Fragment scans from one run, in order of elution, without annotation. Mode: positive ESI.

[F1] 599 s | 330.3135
105.0345 27
107.0863 34
133.1002 27
137.0649 26
141.1279 32
144.0835 33
154.0475 45
155.9661 24
171.0522 30
173.0283 34
181.0688 38
199.0306 25
199.0877 52
205.0702 27
219.1328 32
223.0758 26
225.0476 35
225.1416 23
231.0986 23
257.1181 28
264.1022 28
269.1907 29
271.1942 23
277.2146 28
283.0551 23
283.0754 29
286.3080 26
287.3207 38
293.1142 28
295.2232 29
296.0240 27
296.2295 23
312.3287 73
313.3415 100

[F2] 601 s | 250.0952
104.1066 6
108.0678 5
124.0830 5
131.9060 5
134.0461 45
150.0028 9
151.0037 6
155.1425 6
161.1107 5
165.0208 26
182.0145 5
182.0498 100
182.0865 5
183.0460 5
184.0425 5
194.0448 7
200.9665 6
204.1057 5
206.1784 4
231.0957 5
233.1627 5

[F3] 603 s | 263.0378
95.0852 4
147.0823 3
178.0938 4
216.0700 3
217.0754 21
218.0727 6
220.0565 3
229.0978 4
236.1748 4
238.1730 4
245.0694 100
246.0243 4
246.0738 28
247.0777 10
248.1144 3

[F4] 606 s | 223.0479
126.0972 9
131.0313 9
137.0150 9
147.0126 10
149.0988 8
151.0210 8
152.0236 12
155.0289 11
167.0510 9
169.0347 20
171.0133 7
184.0690 9
191.0002 93
192.0009 22
204.9772 8
207.0331 72
208.0295 27
209.0120 100
209.0648 9
209.0984 8
210.0080 25
210.9935 14

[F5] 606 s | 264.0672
121.1051 5
122.0984 14
130.0695 6
139.0778 7
145.9580 7
169.9793 6
172.1022 6
206.1628 5
209.1136 6
210.1270 7
216.0639 16
217.0761 10
218.0882 6
220.1149 6
225.0379 5
225.1587 6
245.0706 100
245.9709 6
246.0797 19
247.0747 12
262.1522 5

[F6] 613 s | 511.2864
120.0825 4
146.9765 3
219.0330 3
228.1098 3
267.1542 100
268.1609 24
269.1661 3
303.1674 5
323.1528 3
341.0750 3
453.0177 4
509.3060 20

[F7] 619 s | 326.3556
112.0763 14
128.0625 24
130.0544 18
137.0517 22
144.9835 19
161.0790 17
171.0832 20
175.1055 30
178.0982 23
186.2205 82
208.1009 18
209.0838 17
227.1735 16
233.0388 16
237.1690 22
253.1328 15
280.0859 25
292.1359 17
298.8570 18
308.2093 15
308.3185 19
310.2679 17
310.3100 100
321.1930 20

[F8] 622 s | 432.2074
105.0694 6
107.0844 37
109.0361 6
111.0446 10
117.0530 4
119.0854 100
120.0885 10
129.0520 7
130.0847 5
133.0671 10
135.0797 86
135.1277 4
136.0832 6
137.0703 5
154.9851 6
159.0785 4
173.0940 4
181.1089 4
187.1074 8
204.9895 4
210.1384 5
215.0420 7
222.1485 7
222.9860 4
224.9267 5
244.0548 4
281.1379 6
281.1840 5
294.2231 6
305.0793 4
323.6890 5
331.1651 6
347.0301 5
388.1847 7
390.1753 6
395.2344 6

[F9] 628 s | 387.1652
97.0675 7
107.0835 5
132.0982 5
146.0121 6
147.1189 18
148.1235 6
154.1300 5
173.1322 5
174.1273 5
175.0160 100
176.0202 7
189.0061 5
193.0243 15
199.0910 6
202.9654 5
213.1658 7
216.1360 5
223.0687 5
225.0221 6
225.0408 6
227.0505 5
228.0532 5
230.9288 5
231.0766 23
241.9733 6
259.1231 5
275.0696 24
276.0710 17
285.0062 5
285.1059 6
287.1478 5
289.0656 5
294.0692 5
331.1284 54
332.1307 10
385.2589 5

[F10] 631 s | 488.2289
95.0898 5
103.0559 11
104.0603 4
107.0836 19
111.0442 4
119.0857 100
119.1316 4
120.0871 7
121.1014 3
133.0593 4
135.0796 31
144.0425 5
145.0981 5
153.0915 5
161.9874 5
203.0221 4
209.0773 3
228.0192 7
251.2402 4
266.1108 4
269.0221 4
279.1316 4
281.1340 8
419.2929 3
444.3469 5
456.1626 3
464.2095 4
485.4216 5

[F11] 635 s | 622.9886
269.9371 5
289.9434 10
290.9252 4
329.9548 5
331.9513 12
351.9623 7
353.9572 4
393.9699 20
395.9696 5
413.9734 11
415.9745 10
437.1916 5
455.9880 12
456.9855 4
475.9934 22
477.9880 37
478.9854 5
540.0057 100
541.0104 11
558.0162 26

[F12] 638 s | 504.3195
109.1018 6
116.0608 5
144.0495 5
151.1073 4
153.0409 100
154.0210 14
154.0404 9
160.9705 4
165.1651 5
173.1335 6
178.0586 4
182.1248 4
194.1340 5
200.0264 6
200.0697 7
208.1659 6
209.1916 9
211.0448 4
226.1825 5
265.2117 5
279.1187 5
286.0020 4
289.1722 5
299.2707 5
303.1329 6
307.2956 8
317.2999 5
335.2938 31
336.2947 8
400.2545 5
443.2556 5
444.3527 10
458.3659 6
467.0157 5
478.2362 5
487.3324 8

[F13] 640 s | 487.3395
103.0397 8
107.0825 6
109.1056 12
121.1045 6
129.0519 8
131.0221 7
135.0845 6
136.0619 100
137.0457 56
138.0493 7
159.1223 7
163.1431 7
165.1610 6
171.1140 9
179.1791 8
187.1406 7
193.1309 7
197.0832 8
232.9897 7
233.2246 9
265.2267 7
301.1656 10
317.2903 16
335.2894 18
344.1976 8
352.3197 12
353.3290 8
355.1424 6
356.1795 8
358.1864 6
375.0739 6
375.2142 7
388.0876 7
444.3415 11
470.3464 12
471.3366 9

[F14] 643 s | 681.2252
137.1350 29
150.9807 21
168.0320 21
173.0844 18
213.0703 21
229.1140 18
231.8693 18
237.1110 27
253.0306 18
272.1320 25
280.2914 19
281.0977 20
321.1257 18
342.7609 18
345.2629 25
354.0489 20
367.2054 41
369.2221 28
373.0059 21
385.0445 20
431.2042 18
437.1444 18
437.1845 100
438.2211 35
468.8336 32
478.2798 19
545.2721 22
546.2564 24
578.9411 21
591.2790 84
622.4664 18
635.2670 68
636.2771 26
660.2466 18
678.4252 21
679.4506 26

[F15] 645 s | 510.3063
117.9846 58
135.0386 50
137.0956 48
159.0266 42
191.0307 100
193.0866 47
210.0620 42
210.1201 45
226.1831 46
234.1480 46
239.0048 45
241.0059 42
251.1234 48
259.9842 41
261.0234 63
267.1238 61
268.9814 57
296.1957 46
296.2931 69
306.1390 42
317.0771 49
322.2007 40
333.2756 51
337.1591 59
337.2178 67
338.2336 40
374.3089 55
379.0393 57
419.1917 54
421.1522 48
422.1757 45
432.1075 52
445.7845 51
467.3333 50
473.1697 42
507.2958 51

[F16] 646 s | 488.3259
95.0836 9
136.0604 5
137.0451 100
138.0445 9
163.1513 4
166.1537 5
183.1166 3
335.2819 3
443.3361 4
471.3328 41
472.3356 17

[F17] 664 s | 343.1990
113.0642 36
123.1192 42
131.0516 58
133.0639 28
137.1282 28
145.0859 30
149.0616 27
161.0763 34
165.0450 37
185.0694 29
187.1460 29
198.1236 31
209.1158 28
213.0789 30
228.1023 27
229.1044 28
235.9029 37
253.1646 36
280.1890 34
291.0740 30
299.1927 30
299.2376 32
308.0463 36
309.3144 27
341.2081 100

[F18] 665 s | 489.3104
95.0872 7
109.1017 8
129.1009 5
131.0348 5
137.0449 100
138.0511 10
145.0987 4
152.0434 5
169.1065 5
173.0788 4
176.1485 10
194.0860 6
194.9592 5
197.0775 6
197.1042 6
210.1900 5
225.0986 4
229.0538 6
235.1587 6
240.1289 5
245.0856 9
247.0327 4
248.9872 11
249.2199 4
260.1887 8
282.2454 5
330.2043 4
429.4173 4
433.2461 6
443.2333 6
444.2335 4
444.3492 17
445.3549 20
446.3650 8
471.3302 35
472.3331 6

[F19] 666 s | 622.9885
243.9380 4
269.9388 5
274.9302 4
287.9460 4
289.9428 8
309.9502 5
329.9563 5
331.9522 15
351.9623 12
352.9421 5
373.9659 4
391.9757 5
393.9696 22
413.9745 18
414.9588 6
415.9738 14
455.9843 26
457.9782 8
475.9914 21
477.9870 41
478.9838 6
540.0056 100
541.0086 14
558.0159 37
559.0248 4

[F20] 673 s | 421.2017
146.9827 47
147.0141 9
166.0244 8
181.1728 11
203.0445 16
207.1778 12
210.0923 8
213.0615 8
221.0514 62
221.1828 10
231.0180 7
246.0813 12
254.1466 14
267.0434 9
321.1453 100
322.1465 18
326.0675 8
333.1300 22
336.2423 9
341.3598 10
376.2370 10
378.2387 8
381.2837 12
383.2183 11
419.2895 8

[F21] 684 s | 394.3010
107.0835 24
110.0922 15
111.0798 25
123.1152 17
149.0221 40
149.1078 20
161.0569 22
167.0758 17
173.1344 20
179.0659 16
205.0946 17
209.1127 21
233.1918 16
236.1528 15
237.1106 28
248.0291 18
251.1755 16
262.0976 18
277.1131 15
293.1669 21
297.2305 17
299.1915 17
306.1710 22
319.2027 15
327.2398 22
333.2075 15
336.2263 17
349.0857 34
349.1414 23
352.2479 15
357.1972 19
376.2454 14
392.3117 100

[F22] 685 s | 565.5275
111.0819 3
111.1155 4
123.0407 7
129.0541 4
165.0891 5
173.0815 5
186.1392 4
209.0826 3
211.1362 4
213.0080 4
220.1344 4
237.1149 7
239.1276 4
249.1873 5
279.3337 4
281.2944 16
282.2483 11
282.2780 81
283.2840 28
284.0894 4
285.2296 4
299.3020 5
307.2806 4
309.3243 7
310.3083 100
311.3120 12
312.3228 5
327.3371 14
328.3401 6
365.3079 3
389.2563 4
436.4225 4
445.3482 4
472.9313 3
509.3433 5
563.4399 3

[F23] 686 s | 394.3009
121.0260 16
148.9466 16
210.0415 13
220.0340 19
226.1840 15
232.0276 19
233.1910 15
234.1691 15
242.2160 15
245.1594 16
249.1161 20
250.1784 40
278.1474 15
309.1223 16
336.1740 15
336.2350 36
337.1078 16
349.1056 14
349.1989 19
350.1978 22
365.1080 16
392.2461 34
392.3100 100

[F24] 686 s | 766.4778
121.0694 9
133.0841 50
137.0451 8
147.0802 10
163.1145 9
165.0934 15
177.1137 19
204.0479 9
211.1330 9
221.1503 11
235.1294 9
245.1843 8
247.2040 37
255.1523 8
273.2201 9
283.0551 8
283.1689 12
291.2321 100
292.2343 28
317.2504 10
322.2392 14
335.2662 9
363.1890 8
391.2854 10
392.3078 19
393.0349 8
399.1634 9
448.3418 8
484.1870 8
557.2532 8
601.8512 8
624.3742 8
625.3973 11
749.4987 33
750.5240 10
762.5770 8

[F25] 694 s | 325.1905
95.0849 59
121.0610 100
129.0986 48
140.1116 74
161.1422 54
163.1512 71
194.1275 46
207.1326 63
209.1970 56
222.1077 59
235.1298 67
267.1557 53
269.1401 48
279.1816 52
280.1654 86
284.0933 66
284.3016 55
284.9727 49
297.1770 83
297.2096 58
300.7326 52
301.7419 52
323.1899 86
323.2583 99

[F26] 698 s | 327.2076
95.0888 16
125.1334 12
133.0326 14
135.0476 23
137.0558 11
151.1216 9
157.0660 15
160.0778 11
168.0826 15
171.0794 9
175.0731 9
181.1031 10
185.0949 11
187.1111 100
194.0907 10
199.1135 13
200.1499 11
201.0791 10
209.0699 9
210.1098 12
213.1257 15
232.1930 11
237.1091 9
242.1599 13
248.1571 11
253.1103 10
254.1940 10
265.1537 10
267.2307 9
269.1985 10
270.1958 11
280.1718 11
292.1920 12
299.2054 10
308.1268 11
325.2128 70

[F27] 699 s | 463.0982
167.0548 5
193.0141 4
207.0321 7
211.0251 6
223.0617 51
224.0606 11
225.0418 96
226.0455 20
227.0216 17
228.0229 5
281.0485 21
282.0505 6
283.0332 13
284.0387 4
285.0208 8
286.0082 7
297.0812 10
299.0608 100
300.0620 22
301.0607 20
355.0735 11
356.0707 3

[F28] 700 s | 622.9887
125.9923 6
290.9253 8
291.9345 6
331.9538 21
351.9594 10
353.9596 7
373.9663 7
393.9747 21
413.9715 22
415.9683 22
455.9868 24
457.9875 10
475.9910 22
476.9940 6
477.9855 40
540.0067 100
541.0083 11
558.0121 32

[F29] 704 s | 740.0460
111.0417 37
137.1270 21
141.0732 30
157.1230 23
164.0064 21
165.0016 24
185.0723 44
201.9232 23
202.0912 31
210.0879 27
213.1404 30
223.1668 22
233.1064 22
242.1309 100
245.1134 21
255.2355 23
263.2302 20
289.1445 20
297.1268 22
309.2910 20
313.2027 32
337.2591 22
343.2159 22
367.1241 22
390.2941 82
391.3064 49
415.2055 20
431.2707 20
466.3289 21
471.0677 21
515.3253 24
532.2122 22
597.4832 40
681.2668 21
737.4985 34
738.4945 48

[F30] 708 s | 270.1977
98.0599 6
112.0766 5
122.0714 5
123.1202 5
126.0920 13
138.0923 4
140.1050 7
149.1363 4
167.1163 4
168.1007 33
168.1510 4
169.0879 7
169.1057 10
180.1370 4
186.0903 4
188.1091 4
192.0259 4
193.1329 4
207.1515 12
208.1553 4
219.1698 4
225.1597 100
226.1579 25
227.1701 4
237.1518 4
240.1257 4
249.0082 4
254.2425 4
255.1559 5

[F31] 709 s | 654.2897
128.1059 5
147.1146 5
181.0784 5
191.1304 5
193.0823 10
197.0808 6
219.1674 7
221.1180 5
227.1004 5
237.1080 8
239.0341 5
239.0584 6
267.1175 9
277.2171 5
302.1682 6
316.1499 6
323.1228 14
324.1308 8
330.2409 5
337.0323 14
376.1010 5
378.3019 6
383.2514 5
393.0823 22
395.0909 5
413.2156 5
413.2693 6
469.1153 10
525.1807 33
526.1917 6
581.2419 100
582.2438 28
583.2657 12
637.3053 72
638.3071 21
652.3329 7

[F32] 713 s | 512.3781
95.0885 7
101.0488 6
111.0450 7
123.0414 6
133.0876 16
140.1122 6
163.1525 7
177.1282 6
182.1251 7
194.1150 6
225.2259 7
226.2193 6
237.7465 7
238.1781 7
242.1521 5
251.1665 6
252.2448 7
253.1111 5
253.2601 12
254.2462 75
255.2503 50
265.1035 6
271.2741 22
281.2938 12
282.2779 100
283.2796 31
295.1498 6
317.1983 8
324.1556 6
327.3375 5
351.0961 7
393.3008 7
443.0786 6
459.2779 7
496.3662 6
512.3714 23

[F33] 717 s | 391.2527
95.0843 64
107.0612 54
119.0841 88
121.0999 44
123.1184 86
130.0565 65
167.0305 67
167.0553 50
205.0912 60
209.0646 46
225.0354 50
226.0416 54
235.1289 58
245.1244 56
250.1129 56
251.1473 54
263.1454 67
270.9952 66
277.1776 49
278.1602 48
281.0435 44
302.1707 56
305.2439 55
327.0663 50
333.1668 65
334.1652 58
335.1911 56
335.2209 45
336.2911 46
348.2274 59
348.2962 48
389.2087 50
389.2642 100

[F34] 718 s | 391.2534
137.1277 42
149.0201 70
161.0926 34
171.1061 44
176.0543 35
177.1156 46
183.1345 37
198.1206 49
200.1423 38
207.1285 50
239.0577 54
269.1423 39
278.1015 52
279.1289 54
297.1906 35
329.0873 37
330.2567 34
344.2130 50
345.1697 36
348.2215 66
351.0523 36
358.2356 41
373.2039 36
389.2419 100

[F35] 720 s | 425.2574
107.0783 46
123.0411 48
137.0151 40
137.0959 39
147.0461 43
149.0231 38
159.0103 73
164.9949 58
166.1754 51
167.1057 84
170.1574 40
171.0191 88
171.1351 39
179.0689 75
179.1059 48
183.0981 42
185.1147 72
187.1445 45
195.1011 43
217.1842 41
221.1105 40
293.1856 44
293.2193 46
297.1783 50
298.1660 100
314.1817 40
315.2122 47
336.3239 40
366.1927 38
367.1959 38
378.2361 42
382.2256 79
382.2676 69
387.3246 40
420.6876 48
423.3080 46

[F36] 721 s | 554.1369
167.0554 6
207.0309 7
223.0627 79
224.0640 14
225.0426 79
226.0413 12
227.0353 6
266.9987 13
268.9763 7
269.9776 3
281.0513 14
282.0507 6
283.0310 4
285.0085 56
286.0098 14
287.0048 7
299.0608 91
300.0616 23
301.0599 10
303.0181 13
304.0204 3
355.0686 100
356.0685 35
357.0688 14
359.0264 9
371.1001 9
372.0981 7
373.0811 8

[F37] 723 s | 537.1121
101.0586 9
111.0832 6
149.0438 6
163.0750 4
167.0606 5
171.0719 4
183.0597 6
207.0427 4
221.1150 5
223.0633 9
224.0648 7
225.0414 22
237.1048 5
266.9998 7
268.9785 10
273.1017 5
281.2911 17
282.2783 100
283.2833 18
285.0075 23
285.0441 8
297.0782 4
299.0622 20
299.3045 13
300.0608 10
303.0215 8
310.3024 9
311.3039 4
326.9812 5
355.0652 31
356.0734 8
371.0960 7
373.0817 8
461.2726 13
534.3341 5
535.3059 7

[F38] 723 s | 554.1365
149.0449 6
167.0576 4
207.0316 9
223.0627 93
224.0603 16
225.0424 84
226.0426 15
227.0385 16
245.0298 3
266.9988 14
268.9781 10
281.0499 14
283.0461 7
285.0067 66
286.0064 13
287.0045 8
297.0789 5
299.0600 100
300.0591 29
301.0604 11
302.0638 5
303.0185 17
304.0144 6
305.0177 6
327.1997 4
347.1842 3
355.0695 95
356.0713 33
357.0685 13
358.0679 5
359.0284 6
371.1004 9
373.0768 9
552.6328 3

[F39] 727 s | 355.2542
110.1041 53
133.1005 42
137.1364 59
147.0896 37
149.1331 35
163.1482 83
168.1051 54
170.0822 41
193.1882 40
196.1332 100
225.1103 78
236.2086 35
259.2349 43
280.1627 34
292.2030 41
303.2025 44
314.0460 34
321.1600 36
324.3702 41
336.3200 36
338.3161 43
339.2167 56
353.2027 46

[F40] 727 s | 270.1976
98.0605 16
103.0344 4
119.0814 3
124.1152 4
125.1090 5
126.0927 7
129.0659 5
137.0881 3
140.1071 20
150.0947 6
155.0792 4
156.1156 4
167.1155 22
168.1024 41
169.0827 4
170.1023 8
172.1141 5
175.1523 4
176.0874 4
179.1216 6
180.1215 9
184.1188 4
187.0927 6
189.0995 4
193.1372 4
204.0729 4
205.1633 4
207.1506 26
224.1299 8
225.1585 100
226.1590 31
227.1543 10
228.9606 5
231.1359 4
253.1486 3
254.1528 3

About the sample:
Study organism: Colostethus panamansis
Acquired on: maXis
Study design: Bacterial isolates cultured from the skin of Panamanian rocket frogs were extracted and profiled by LC-MS/MS to map metabolites onto a 3D frog model. Isolates come from dorsal and ventral body regions of four frogs. Controls include an R2A medium blank and pure compounds.
Medium: R2A broth
Setting: dorsal skin
Extract: ethyl acetate
Title: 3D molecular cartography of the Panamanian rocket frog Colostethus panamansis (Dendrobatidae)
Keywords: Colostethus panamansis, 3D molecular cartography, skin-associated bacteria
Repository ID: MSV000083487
